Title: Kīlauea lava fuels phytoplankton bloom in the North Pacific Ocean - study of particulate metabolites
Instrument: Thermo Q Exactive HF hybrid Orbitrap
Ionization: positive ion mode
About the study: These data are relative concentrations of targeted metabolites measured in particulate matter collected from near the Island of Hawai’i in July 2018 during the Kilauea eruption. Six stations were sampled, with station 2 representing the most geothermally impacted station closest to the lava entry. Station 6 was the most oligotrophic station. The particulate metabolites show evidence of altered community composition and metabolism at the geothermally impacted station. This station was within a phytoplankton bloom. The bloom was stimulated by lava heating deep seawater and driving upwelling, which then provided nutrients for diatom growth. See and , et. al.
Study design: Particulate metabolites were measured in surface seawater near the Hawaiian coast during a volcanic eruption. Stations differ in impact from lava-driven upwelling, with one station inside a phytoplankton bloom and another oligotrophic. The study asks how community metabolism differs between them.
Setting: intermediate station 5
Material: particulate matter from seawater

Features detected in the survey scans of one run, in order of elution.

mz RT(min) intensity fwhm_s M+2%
109.102 10.22 3.6e4 21 -
122.558 10.22 4.3e4 6 -
102.027 10.23 9.6e4 7 -
156.991 10.23 1.6e5 1 -
349.274 10.24 4.7e4 2 -
240.120 10.24 4.4e4 3 -
221.117 10.25 3.0e5 3 -
147.044 10.25 1.6e5 3 -
165.055 10.25 9.2e4 3 -
102.092 10.25 7.6e4 9 -
266.884 10.25 5.5e4 316 -
203.107 10.25 5.3e4 3 -
123.547 10.25 4.3e4 27 -
219.607 10.25 4.7e4 3 -
141.983 10.25 4.0e4 4 -
259.169 10.26 6.7e4 3 -
169.009 10.26 6.2e4 8 -
156.991 10.27 1.6e5 7 -
222.618 10.27 5.9e4 10 -
131.035 10.27 4.9e4 12 -
94.546 10.27 2.0e5 23 -
95.050 10.27 1.3e5 7 -
123.046 10.28 3.0e5 289 -
399.251 10.29 8.8e4 3 -
131.035 10.29 4.8e4 9 -
141.983 10.29 3.7e4 2 -
124.041 10.30 9.7e4 15 -
102.042 10.30 6.1e4 4 -
222.618 10.31 5.7e4 3 -
327.251 10.31 4.2e4 3 -
122.557 10.31 3.9e4 4 -
322.295 10.32 6.2e4 4 -
305.269 10.32 5.3e4 3 -
102.301 10.32 4.0e4 10 -
261.242 10.33 4.2e4 4 -
163.075 10.34 8.7e4 4 -
258.243 10.35 3.5e4 10 -
343.154 10.35 3.4e4 3 -
200.991 10.36 4.1e4 24 -
122.557 10.36 4.4e4 5 -
111.024 10.36 3.9e4 2 -
183.988 10.37 4.4e4 3 -
141.983 10.38 4.8e4 5 -
293.175 10.39 8.3e4 4 -
101.769 10.39 4.2e4 30 -
102.092 10.40 8.0e4 5 -
271.227 10.41 3.5e5 4 -
225.221 10.41 3.8e4 4 -
102.042 10.42 6.7e4 9 -
122.538 10.42 4.9e4 14 -
122.557 10.43 4.2e4 3 -
141.983 10.43 4.1e4 6 -
156.991 10.44 1.6e5 2 -
95.050 10.45 1.2e5 8 -
219.174 10.46 4.1e4 5 -
249.185 10.47 2.1e5 3 -
264.964 10.47 3.5e4 119 -
131.035 10.48 4.2e4 5 -
242.284 10.50 2.0e5 4 -
235.169 10.50 5.2e5 3 -
321.242 10.50 1.4e5 3 -
156.991 10.51 1.6e5 5 -
222.617 10.52 6.0e4 8 -
188.563 10.52 1.6e5 11 -
102.042 10.52 7.0e4 8 -
122.557 10.52 4.3e4 3 -
183.988 10.53 5.2e4 13 -
141.983 10.53 4.0e4 3 -
99.014 10.53 3.4e4 11 -
124.041 10.53 9.5e4 11 -
322.244 10.53 4.2e4 5 -
111.541 10.54 2.6e5 9 -
94.546 10.55 2.0e5 29 -
102.092 10.55 8.3e4 8 -
197.020 10.55 7.4e4 40 -
95.050 10.55 1.1e5 3 -
169.009 10.55 6.1e4 47 -
123.041 10.56 7.5e5 54 -
111.021 10.56 4.9e5 21 -
340.815 10.56 5.0e4 88 -
200.991 10.56 4.5e4 5 -
327.078 10.57 4.3e5 3 -
102.042 10.57 7.1e4 4 -
122.557 10.57 4.3e4 2 -
326.197 10.58 8.8e4 3 -
95.050 10.58 1.1e5 2 -
132.035 10.58 5.8e4 8 -
218.157 10.58 3.8e4 9 -
156.991 10.59 1.5e5 4 -
102.301 10.59 3.4e4 8 -
183.988 10.59 4.5e4 2 -
188.563 10.61 1.5e5 1 -
141.983 10.61 4.1e4 14 -
321.242 10.62 1.0e5 3 -
102.027 10.62 7.5e4 3 -
299.306 10.62 4.0e4 3 -
103.956 10.64 2.3e5 46 -
239.200 10.64 3.7e4 3 -
102.041 10.65 9.3e4 5 -
122.557 10.65 5.3e4 5 -
